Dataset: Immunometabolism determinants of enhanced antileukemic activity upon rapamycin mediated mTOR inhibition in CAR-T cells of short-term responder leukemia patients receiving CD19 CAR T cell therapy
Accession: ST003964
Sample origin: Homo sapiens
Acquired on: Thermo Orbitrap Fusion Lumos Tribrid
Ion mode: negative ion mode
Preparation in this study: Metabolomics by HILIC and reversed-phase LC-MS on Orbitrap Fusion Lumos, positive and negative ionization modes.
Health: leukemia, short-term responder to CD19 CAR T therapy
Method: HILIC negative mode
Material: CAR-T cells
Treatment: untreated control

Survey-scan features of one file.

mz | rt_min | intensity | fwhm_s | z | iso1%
185.004 | 2.48 | 4.4e4 | 26 | - | -
351.135 | 2.48 | 4.3e4 | 5 | - | -
163.941 | 2.49 | 7.8e4 | 44 | - | -
242.967 | 2.50 | 4.2e4 | 4 | - | -
138.988 | 2.52 | 4.2e4 | 30 | - | -
178.051 | 2.53 | 4.1e4 | 9 | - | -
112.990 | 2.54 | 1.3e5 | 5 | - | -
310.202 | 2.54 | 8.1e4 | 87 | - | -
116.934 | 2.55 | 2.0e5 | 12 | - | -
132.929 | 2.55 | 7.8e4 | 40 | - | -
262.138 | 2.55 | 6.1e4 | 15 | - | -
200.129 | 2.56 | 9.1e4 | 11 | - | -
114.921 | 2.57 | 5.7e4 | 8 | - | -
391.226 | 2.57 | 4.9e4 | 9 | - | -
116.923 | 2.58 | 8.2e4 | 7 | - | -
287.970 | 2.58 | 7.4e4 | 16 | - | -
315.075 | 2.58 | 5.2e4 | 43 | - | -
261.134 | 2.59 | 4.2e5 | 13 | - | -
166.015 | 2.59 | 4.8e4 | 35 | - | -
246.984 | 2.59 | 4.7e4 | 37 | - | -
243.160 | 2.60 | 2.1e5 | 27 | 1 | 17
145.087 | 2.60 | 1.1e5 | 31 | - | -
182.985 | 2.60 | 1.1e5 | 7 | - | -
126.056 | 2.60 | 4.1e4 | 13 | - | -
340.203 | 2.61 | 1.3e5 | 235 | - | -
187.098 | 2.61 | 1.1e5 | 71 | - | -
105.955 | 2.61 | 9.1e4 | 38 | - | -
287.979 | 2.62 | 2.9e5 | 13 | - | -
214.833 | 2.62 | 6.9e4 | 29 | - | -
125.900 | 2.63 | 2.5e5 | 35 | - | -
221.801 | 2.63 | 1.3e5 | 32 | - | -
206.155 | 2.63 | 1.2e5 | 342 | - | -
313.165 | 2.63 | 1.1e5 | 112 | - | -
127.897 | 2.63 | 9.2e4 | 33 | - | -
247.843 | 2.63 | 7.3e4 | 30 | - | -
158.061 | 2.63 | 5.8e4 | 37 | - | -
114.920 | 2.63 | 4.9e4 | 7 | - | -
249.186 | 2.63 | 4.9e4 | 92 | - | -
291.970 | 2.63 | 4.2e4 | 34 | - | -
156.912 | 2.64 | 4.9e5 | 438 | - | -
180.957 | 2.64 | 2.7e5 | 44 | - | -
158.936 | 2.64 | 2.0e5 | 4 | - | -
113.994 | 2.64 | 1.3e5 | 216 | - | -
112.981 | 2.64 | 8.9e4 | 8 | - | -
173.082 | 2.64 | 7.3e4 | 81 | - | -
245.845 | 2.64 | 6.2e4 | 35 | - | -
123.056 | 2.64 | 4.3e4 | 50 | - | -
150.056 | 2.65 | 2.2e5 | 21 | - | -
182.955 | 2.65 | 1.2e5 | 42 | - | -
255.088 | 2.65 | 7.6e4 | 71 | - | -
288.029 | 2.65 | 5.1e4 | 5 | - | -
150.064 | 2.65 | 5.0e4 | 10 | - | -
298.047 | 2.65 | 4.8e4 | 7 | - | -
227.129 | 2.66 | 1.1e5 | 30 | - | -
738.509 | 2.66 | 4.2e4 | 5 | - | -
151.040 | 2.67 | 9.0e4 | 238 | - | -
255.124 | 2.67 | 5.2e4 | 42 | - | -
156.945 | 2.68 | 5.5e5 | 225 | - | -
147.030 | 2.68 | 4.2e5 | 31 | - | -
149.945 | 2.68 | 2.3e5 | 42 | - | -
183.006 | 2.68 | 1.3e5 | 29 | - | -
221.031 | 2.68 | 6.9e4 | 74 | - | -
114.921 | 2.68 | 6.8e4 | 8 | - | -
356.104 | 2.68 | 4.6e4 | 9 | - | -
313.129 | 2.69 | 1.7e5 | 16 | - | -
135.060 | 2.69 | 8.4e4 | 13 | - | -
270.216 | 2.69 | 4.3e4 | 73 | - | -
117.019 | 2.70 | 2.9e5 | 93 | - | -
116.934 | 2.70 | 1.8e5 | 5 | - | -
135.012 | 2.70 | 6.9e4 | 21 | - | -
207.051 | 2.71 | 5.2e5 | 27 | - | -
131.035 | 2.71 | 3.9e5 | 10 | - | -
248.582 | 2.71 | 9.1e4 | 42 | - | -
156.005 | 2.71 | 5.7e4 | 89 | - | -
138.056 | 2.71 | 4.6e4 | 24 | - | -
201.958 | 2.72 | 4.3e5 | 284 | - | -
149.061 | 2.72 | 2.0e5 | 17 | - | -
102.028 | 2.72 | 1.7e5 | 15 | - | -
136.863 | 2.72 | 1.5e5 | 35 | - | -
227.092 | 2.72 | 8.3e4 | 40 | - | -
349.106 | 2.72 | 6.7e4 | 13 | - | -
298.015 | 2.72 | 5.9e4 | 21 | - | -
211.059 | 2.72 | 5.6e4 | 24 | - | -
764.524 | 2.72 | 5.2e4 | 31 | - | -
341.196 | 2.72 | 4.1e4 | 10 | - | -
150.002 | 2.72 | 4.1e4 | 7 | - | -
112.990 | 2.73 | 1.5e5 | 16 | - | -
182.997 | 2.73 | 4.5e4 | 9 | - | -
105.019 | 2.74 | 4.7e4 | 43 | - | -
131.035 | 2.75 | 4.4e5 | 3 | - | -
130.059 | 2.75 | 1.6e5 | 22 | - | -
741.528 | 2.75 | 7.9e4 | 28 | - | -
136.040 | 2.75 | 4.7e4 | 10 | - | -
208.054 | 2.76 | 5.0e4 | 23 | - | -
327.191 | 2.76 | 4.6e4 | 9 | - | -
333.156 | 2.76 | 4.3e4 | 18 | - | -
132.868 | 2.79 | 4.8e5 | 35 | - | -
147.947 | 2.79 | 4.7e5 | 40 | - | -
134.865 | 2.79 | 3.7e5 | 34 | - | -
225.796 | 2.79 | 1.0e5 | 34 | - | -
